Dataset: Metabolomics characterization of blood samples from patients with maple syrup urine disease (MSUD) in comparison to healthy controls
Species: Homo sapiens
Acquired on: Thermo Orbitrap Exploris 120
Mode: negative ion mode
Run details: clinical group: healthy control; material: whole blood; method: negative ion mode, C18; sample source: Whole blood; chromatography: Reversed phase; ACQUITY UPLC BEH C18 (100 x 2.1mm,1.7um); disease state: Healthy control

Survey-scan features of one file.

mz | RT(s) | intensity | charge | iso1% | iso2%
193.123 | 119 | 7.3e4 | - | - | -
177.055 | 119 | 6.4e4 | - | - | -
530.310 | 119 | 5.7e4 | - | - | -
335.223 | 120 | 5.1e5 | 1 | 23 | -
498.290 | 120 | 3.3e5 | 1 | 30 | -
508.959 | 120 | 3.3e5 | - | - | -
136.892 | 120 | 3.2e5 | - | - | -
548.232 | 120 | 2.0e5 | 1 | 33 | -
309.134 | 120 | 1.7e5 | - | - | -
277.145 | 120 | 1.3e5 | - | - | -
257.212 | 120 | 1.3e5 | - | - | -
135.895 | 120 | 1.3e5 | - | - | -
233.043 | 120 | 9.6e4 | - | - | -
167.144 | 120 | 5.9e4 | - | - | -
511.303 | 120 | 5.4e4 | - | - | -
291.160 | 120 | 5.2e4 | - | - | -
218.877 | 120 | 5.1e4 | - | - | -
265.181 | 120 | 4.7e4 | - | - | -
511.954 | 120 | 7.2e5 | - | - | -
211.134 | 120 | 6.8e5 | 1 | 15 | -
128.950 | 120 | 4.6e5 | - | - | -
309.207 | 120 | 2.7e5 | 1 | 24 | -
162.914 | 120 | 1.2e5 | - | - | -
251.993 | 120 | 8.2e4 | - | - | -
289.073 | 120 | 5.1e4 | - | - | -
320.949 | 120 | 7.2e5 | 1 | 26 | 7
414.979 | 120 | 1.1e5 | - | - | -
429.192 | 120 | 7.6e4 | - | - | -
398.968 | 120 | 7.0e4 | - | - | -
251.165 | 120 | 6.8e4 | - | - | -
441.998 | 121 | 4.2e5 | - | - | -
262.096 | 121 | 1.2e5 | - | - | -
386.949 | 121 | 1.2e5 | - | - | -
534.985 | 121 | 1.1e5 | - | - | -
300.852 | 121 | 1.1e5 | - | - | -
509.959 | 121 | 1.0e5 | - | - | -
525.199 | 121 | 7.1e4 | - | - | -
132.923 | 121 | 7.0e4 | - | - | -
506.990 | 121 | 6.6e4 | - | - | -
237.150 | 121 | 6.3e4 | - | - | -
475.199 | 121 | 1.1e5 | 1 | 31 | -
396.971 | 121 | 1.0e5 | - | - | -
333.207 | 121 | 9.3e4 | - | - | -
183.139 | 121 | 8.0e4 | - | - | -
741.094 | 121 | 6.3e4 | - | - | -
343.176 | 121 | 5.4e4 | - | - | -
289.946 | 121 | 5.2e4 | - | - | -
114.936 | 121 | 5.2e4 | - | - | -
489.213 | 121 | 1.9e5 | 1 | 32 | -
257.176 | 121 | 1.6e5 | - | - | -
492.273 | 121 | 1.3e5 | - | - | -
229.181 | 121 | 8.9e4 | - | - | -
318.954 | 121 | 8.2e4 | - | - | -
453.322 | 121 | 6.4e4 | - | - | -
312.855 | 121 | 6.0e4 | - | - | -
323.223 | 121 | 5.6e4 | - | - | -
163.912 | 121 | 4.8e4 | - | - | -
132.943 | 121 | 3.0e5 | - | - | -
295.137 | 121 | 1.3e5 | - | - | -
207.139 | 121 | 1.2e5 | - | - | -
132.948 | 121 | 9.9e4 | - | - | -
351.120 | 121 | 8.5e4 | - | - | -
159.943 | 121 | 7.8e4 | - | - | -
121.031 | 121 | 5.6e4 | - | - | -
245.903 | 121 | 4.9e4 | - | - | -
194.082 | 122 | 2.4e5 | - | - | -
156.945 | 122 | 1.6e5 | - | - | -
325.120 | 122 | 1.2e5 | - | - | -
594.342 | 122 | 1.1e5 | - | - | -
119.024 | 122 | 4.9e4 | - | - | -
171.139 | 122 | 5.2e5 | 1 | 13 | -
517.130 | 122 | 4.0e5 | 1 | 25 | -
102.932 | 122 | 3.3e5 | - | - | -
337.239 | 122 | 2.3e5 | 1 | 25 | -
421.155 | 122 | 1.6e5 | - | - | -
532.268 | 122 | 1.2e5 | - | - | -
432.868 | 122 | 8.1e4 | - | - | -
490.892 | 122 | 5.5e4 | - | - | -
142.944 | 122 | 5.0e4 | - | - | -
243.917 | 122 | 4.8e4 | - | - | -
71.014 | 122 | 4.7e4 | - | - | -
448.174 | 122 | 4.7e5 | - | - | -
428.874 | 122 | 2.2e5 | - | - | -
251.132 | 122 | 1.9e5 | - | - | -
557.129 | 122 | 1.4e5 | 1 | 48 | -
471.196 | 122 | 1.2e5 | - | - | -
426.877 | 122 | 1.1e5 | - | - | -
457.204 | 122 | 8.6e4 | - | - | -
413.164 | 122 | 6.7e4 | - | - | -
318.905 | 122 | 6.6e4 | - | - | -
485.104 | 122 | 6.1e4 | - | - | -
217.050 | 122 | 5.3e4 | - | - | -
474.879 | 122 | 5.2e4 | - | - | -
513.122 | 122 | 3.8e5 | 1 | 30 | -
430.871 | 122 | 1.7e5 | - | - | -
255.197 | 122 | 1.5e5 | - | - | -
488.895 | 122 | 7.5e4 | - | - | -
485.199 | 122 | 6.6e4 | - | - | -
291.197 | 122 | 4.6e4 | - | - | -
279.197 | 123 | 9.1e4 | - | - | -
325.239 | 123 | 8.5e4 | - | - | -
619.328 | 123 | 8.5e4 | - | - | -
211.929 | 123 | 4.7e4 | - | - | -
359.242 | 123 | 5.0e5 | 1 | 20 | 14
413.197 | 123 | 4.3e5 | 1 | 26 | -
371.153 | 123 | 3.3e5 | - | - | -
315.254 | 123 | 2.4e5 | - | - | -
358.245 | 123 | 2.4e5 | 1 | 17 | 42
283.137 | 123 | 1.2e5 | - | - | -
144.866 | 123 | 9.7e4 | - | - | -
415.160 | 123 | 7.6e4 | - | - | -
499.215 | 123 | 6.7e4 | - | - | -
857.518 | 123 | 6.1e4 | - | - | -
339.215 | 123 | 6.0e4 | - | - | -
85.029 | 123 | 5.6e4 | - | - | -
221.155 | 123 | 4.9e4 | - | - | -
67.807 | 123 | 4.8e4 | - | - | -
98.939 | 123 | 5.8e5 | - | - | -
314.238 | 123 | 2.0e5 | 1 | 32 | -
185.911 | 123 | 1.6e5 | - | - | -
231.050 | 123 | 8.1e4 | - | - | -
520.200 | 123 | 7.2e4 | - | - | -
341.197 | 123 | 4.5e4 | - | - | -
215.922 | 124 | 3.7e5 | - | - | -
225.150 | 124 | 1.7e5 | - | - | -
113.926 | 124 | 9.7e4 | - | - | -
514.259 | 124 | 6.3e4 | - | - | -
231.896 | 124 | 6.0e4 | - | - | -
356.206 | 124 | 4.9e4 | - | - | -
313.079 | 124 | 5.0e5 | - | - | -
449.174 | 124 | 2.3e5 | 1 | 32 | 41
114.949 | 124 | 1.2e5 | - | - | -
91.022 | 124 | 1.1e5 | - | - | -
476.192 | 124 | 1.1e5 | 1 | 35 | -
314.078 | 124 | 9.3e4 | - | - | -
560.300 | 124 | 5.4e4 | - | - | -
316.257 | 124 | 5.1e4 | - | - | -
128.960 | 124 | 5.0e4 | - | - | -
293.140 | 124 | 2.3e5 | - | - | -
116.921 | 124 | 2.0e5 | - | - | -
432.312 | 124 | 8.0e4 | - | - | -
267.197 | 124 | 7.7e4 | - | - | -
216.922 | 124 | 5.3e4 | - | - | -
202.950 | 124 | 4.6e4 | - | - | -
317.212 | 124 | 1.9e5 | - | - | -
339.235 | 124 | 1.4e5 | - | - | -
451.307 | 124 | 1.3e5 | - | - | -
479.338 | 124 | 4.6e4 | - | - | -
583.256 | 125 | 8.8e4 | - | - | -
315.076 | 125 | 7.0e4 | - | - | -
831.595 | 125 | 6.0e4 | - | - | -
246.895 | 125 | 5.2e4 | - | - | -
583.186 | 125 | 4.9e4 | - | - | -
463.166 | 125 | 1.7e5 | - | - | -
197.155 | 125 | 1.6e5 | - | - | -
103.024 | 125 | 1.5e5 | - | - | -
449.150 | 125 | 1.2e5 | - | - | -
173.882 | 125 | 9.3e4 | - | - | -
239.165 | 125 | 7.4e4 | - | - | -
542.289 | 125 | 5.4e4 | - | - | -
655.117 | 125 | 5.2e4 | - | - | -
301.239 | 125 | 5.1e4 | - | - | -
192.856 | 125 | 4.0e5 | - | - | -
401.302 | 125 | 2.2e5 | - | - | -
761.581 | 125 | 2.2e5 | - | - | -
363.254 | 125 | 9.0e4 | - | - | -
146.863 | 125 | 8.8e4 | - | - | -
387.286 | 125 | 7.3e4 | - | - | -
355.112 | 125 | 5.5e4 | - | - | -
190.859 | 125 | 5.9e5 | - | - | -
397.078 | 125 | 3.1e5 | 1 | 20 | -
494.289 | 125 | 1.9e5 | 1 | 41 | -
151.023 | 125 | 1.6e5 | - | - | -
320.231 | 125 | 1.6e5 | - | - | -
365.073 | 125 | 1.4e5 | - | - | -
608.207 | 125 | 9.0e4 | - | - | -
345.243 | 125 | 8.8e4 | - | - | -
747.566 | 125 | 8.0e4 | - | - | -
645.157 | 125 | 7.9e4 | - | - | -
437.291 | 125 | 7.4e4 | - | - | -
112.999 | 125 | 6.5e4 | - | - | -
452.310 | 125 | 5.0e4 | - | - | -
185.118 | 125 | 4.8e4 | - | - | -
89.024 | 126 | 4.9e5 | - | - | -
309.153 | 126 | 2.1e5 | - | - | -
339.254 | 126 | 1.6e5 | 1 | 29 | -
449.255 | 126 | 1.3e5 | - | - | -
163.840 | 126 | 1.2e5 | - | - | -
487.158 | 126 | 1.0e5 | - | - | -
327.164 | 126 | 9.9e4 | - | - | -
365.140 | 126 | 9.8e4 | - | - | -
350.125 | 126 | 9.6e4 | - | - | -
307.159 | 126 | 7.0e4 | - | - | -
248.582 | 126 | 7.0e4 | - | - | -
327.254 | 126 | 7.0e4 | - | - | -
429.301 | 126 | 6.9e4 | - | - | -
451.087 | 126 | 6.7e4 | - | - | -
473.115 | 126 | 6.2e4 | - | - | -
207.942 | 126 | 5.3e4 | - | - | -
382.131 | 126 | 2.2e5 | - | - | -
